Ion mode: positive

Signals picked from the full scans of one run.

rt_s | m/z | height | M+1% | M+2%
250 | 100.509 | 7.1e0 | - | -
250 | 592.110 | 4.6e1 | - | -
250 | 1129.273 | 2.7e1 | - | -
250 | 158.001 | 2.6e1 | - | -
250 | 900.629 | 1.5e1 | - | -
251 | 1182.180 | 3.4e1 | - | -
251 | 330.551 | 2.9e1 | - | -
251 | 310.032 | 2.4e1 | - | -
251 | 566.528 | 1.9e1 | - | -
251 | 958.140 | 1.3e1 | - | -
251 | 143.953 | 1.0e1 | - | -
251 | 102.093 | 1.0e1 | - | -
251 | 1747.367 | 7.1e0 | - | -
251 | 664.062 | 3.9e1 | 56 | -
251 | 587.122 | 3.5e1 | - | -
251 | 660.097 | 9.8e0 | - | -
253 | 181.047 | 4.2e1 | - | -
254 | 114.970 | 1.1e1 | - | -
254 | 110.012 | 1.0e1 | - | -
255 | 581.144 | 1.0e1 | - | -
255 | 592.232 | 8.1e0 | - | -
256 | 171.991 | 1.4e1 | - | -
256 | 237.187 | 3.2e1 | - | -
257 | 102.091 | 1.0e1 | - | -
257 | 127.038 | 8.1e0 | - | -
257 | 115.961 | 7.1e0 | - | -
258 | 130.011 | 1.2e1 | - | -
258 | 653.054 | 1.2e1 | - | -
258 | 617.127 | 5.7e1 | - | -
258 | 158.001 | 2.6e1 | - | -
258 | 648.572 | 2.1e1 | - | -
258 | 325.532 | 1.0e1 | - | -
259 | 599.165 | 2.7e1 | - | -
260 | 593.155 | 1.6e1 | - | -
261 | 111.016 | 2.9e1 | - | -
261 | 112.014 | 1.5e1 | - | -
261 | 611.154 | 3.2e1 | - | -
261 | 145.926 | 1.1e1 | - | -
262 | 128.949 | 3.6e1 | - | -
262 | 737.136 | 1.2e1 | - | -
262 | 111.982 | 1.3e1 | - | -
262 | 579.154 | 1.0e1 | - | -
263 | 427.031 | 1.5e1 | - | -
263 | 147.040 | 1.4e1 | - | -
264 | 105.031 | 3.0e1 | - | -
264 | 755.161 | 2.1e1 | - | -
264 | 355.100 | 1.2e1 | - | -
264 | 115.963 | 9.1e0 | - | -
264 | 665.083 | 2.7e1 | - | -
264 | 800.129 | 1.7e1 | - | -
264 | 577.140 | 1.7e1 | - | -
264 | 1598.263 | 8.1e0 | - | -
265 | 813.642 | 1.2e1 | - | -
265 | 647.147 | 4.3e1 | - | -
265 | 1464.258 | 3.1e1 | - | -
265 | 842.126 | 2.5e1 | - | -
265 | 663.110 | 2.0e1 | - | -
266 | 841.111 | 5.4e1 | - | -
266 | 801.176 | 3.8e1 | - | -
266 | 1303.241 | 3.8e1 | - | -
266 | 658.153 | 7.1e0 | - | -
266 | 680.095 | 2.4e1 | - | -
267 | 721.070 | 8.1e0 | - | -
267 | 141.957 | 4.9e1 | - | -
268 | 112.014 | 1.5e1 | - | -
268 | 139.989 | 6.2e0 | - | -
269 | 114.969 | 1.1e1 | - | -
270 | 483.224 | 4.9e1 | - | -
270 | 236.936 | 1.1e1 | - | -
270 | 611.147 | 2.7e1 | - | -
270 | 771.193 | 2.2e1 | - | -
270 | 112.961 | 1.4e1 | - | -
270 | 130.010 | 1.2e1 | - | -
270 | 145.928 | 1.1e1 | - | -
270 | 169.980 | 1.0e1 | - | -
270 | 143.960 | 8.9e0 | - | -
270 | 117.936 | 7.2e0 | - | -
271 | 801.202 | 4.7e1 | - | -
271 | 102.089 | 9.1e0 | - | -
271 | 235.176 | 7.1e0 | - | -
271 | 111.020 | 3.5e1 | - | -
272 | 110.019 | 1.6e1 | - | -
273 | 159.965 | 1.3e1 | - | -
274 | 186.956 | 3.5e1 | - | -
274 | 112.957 | 1.2e1 | - | -
277 | 788.175 | 1.9e1 | - | -
277 | 115.966 | 1.5e1 | - | -
277 | 128.950 | 4.8e1 | - | -
277 | 370.240 | 3.9e1 | - | -
278 | 114.966 | 1.0e1 | - | -
279 | 251.095 | 8.1e0 | - | -
279 | 590.108 | 8.1e0 | - | -
280 | 323.129 | 5.0e1 | - | -
280 | 437.982 | 1.7e1 | - | -
280 | 358.139 | 4.8e1 | - | -
280 | 759.200 | 1.9e1 | - | -
281 | 193.076 | 7.1e0 | - | -
282 | 625.146 | 2.5e1 | - | -
282 | 332.156 | 8.1e0 | - | -
282 | 147.040 | 5.5e1 | - | -
